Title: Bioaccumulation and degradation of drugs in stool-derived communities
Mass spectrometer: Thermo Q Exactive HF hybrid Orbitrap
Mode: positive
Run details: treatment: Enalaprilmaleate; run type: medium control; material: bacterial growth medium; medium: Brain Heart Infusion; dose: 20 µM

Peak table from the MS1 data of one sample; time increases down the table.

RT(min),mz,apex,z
0.43,192.102,7.5e5,-
0.43,89.060,7.5e5,-
0.43,186.113,7.2e5,-
0.43,190.086,7.1e5,-
0.43,247.144,7.0e5,-
0.43,198.113,6.4e5,-
0.43,182.939,6.1e5,-
0.43,221.129,6.0e5,-
0.43,343.058,5.9e5,-
0.43,177.102,5.9e5,-
0.43,191.118,5.8e5,-
0.43,189.102,5.7e5,-
0.43,216.102,5.4e5,-
0.43,222.112,5.4e5,-
0.43,194.081,5.3e5,-
0.43,200.165,5.2e5,-
0.43,340.166,4.8e5,-
0.43,208.133,4.5e5,-
0.43,179.082,4.3e5,-
0.43,141.066,4.1e5,-
0.43,169.134,4.1e5,-
0.43,94.065,4.1e5,-
0.43,325.213,3.8e5,-
0.43,252.123,3.6e5,-
0.43,206.118,3.5e5,-
0.43,234.160,3.3e5,-
0.44,287.197,1.3e6,-
0.44,354.239,1.0e6,-
0.44,61.281,7.5e5,-
0.44,532.010,6.8e5,-
0.44,170.081,6.7e5,-
0.44,212.142,6.5e5,-
0.44,358.176,6.4e5,-
0.44,307.900,6.3e5,-
0.44,384.213,6.1e5,-
0.44,340.223,6.1e5,-
0.44,286.892,5.8e5,-
0.44,175.087,5.8e5,-
0.44,252.171,4.9e5,-
0.44,61.282,4.6e5,-
0.44,250.155,4.3e5,-
0.44,261.124,4.1e5,-
0.44,154.123,3.9e5,-
0.44,329.025,4.5e6,1
0.44,386.080,3.4e6,1
0.44,183.113,3.2e6,-
0.44,370.052,2.2e6,-
0.44,158.081,1.5e6,-
0.44,215.085,1.0e6,-
0.44,107.053,8.2e5,-
0.44,146.081,8.1e5,-
0.44,311.196,7.8e5,-
0.44,427.107,7.5e5,-
0.44,107.033,6.3e5,-
0.44,83.061,6.0e5,-
0.44,169.061,5.6e5,-
0.44,163.087,4.6e5,-
0.44,124.039,4.0e5,-
0.45,90.055,2.9e6,-
0.45,300.171,8.3e5,-
0.45,126.055,6.5e5,-
0.45,160.076,6.0e5,-
0.45,318.887,5.6e5,-
0.45,127.087,5.3e5,-
0.45,174.076,4.8e5,-
0.45,147.984,3.8e5,-
0.45,146.044,3.4e5,-
0.45,108.081,2.2e6,-
0.45,151.087,1.8e6,-
0.45,124.076,1.7e6,-
0.45,133.076,1.4e6,-
0.45,188.074,1.2e6,-
0.45,192.113,6.9e5,-
0.45,268.051,5.6e5,-
0.45,75.100,3.9e5,-
0.45,126.074,3.9e5,-
0.45,360.023,3.8e5,-
0.45,106.050,3.2e5,-
0.46,122.097,4.4e6,-
0.46,220.144,2.5e6,1
0.46,128.071,2.3e6,-
0.46,379.106,1.1e6,-
0.46,140.107,9.3e5,-
0.46,201.991,8.3e5,-
0.46,198.124,7.6e5,-
0.46,286.155,5.4e5,-
0.46,212.101,4.6e5,-
0.46,336.085,3.6e5,-
0.46,210.196,3.5e5,-
0.46,325.125,3.2e5,-
0.46,192.138,3.2e5,-
0.46,324.047,3.2e5,-
0.47,281.022,2.8e6,1
0.47,239.995,2.6e6,1
0.47,385.926,2.0e6,1
0.47,233.103,1.4e6,-
0.47,467.104,4.1e5,-
0.47,255.076,2.0e6,-
0.47,61.040,1.2e6,-
0.47,201.123,8.8e5,-
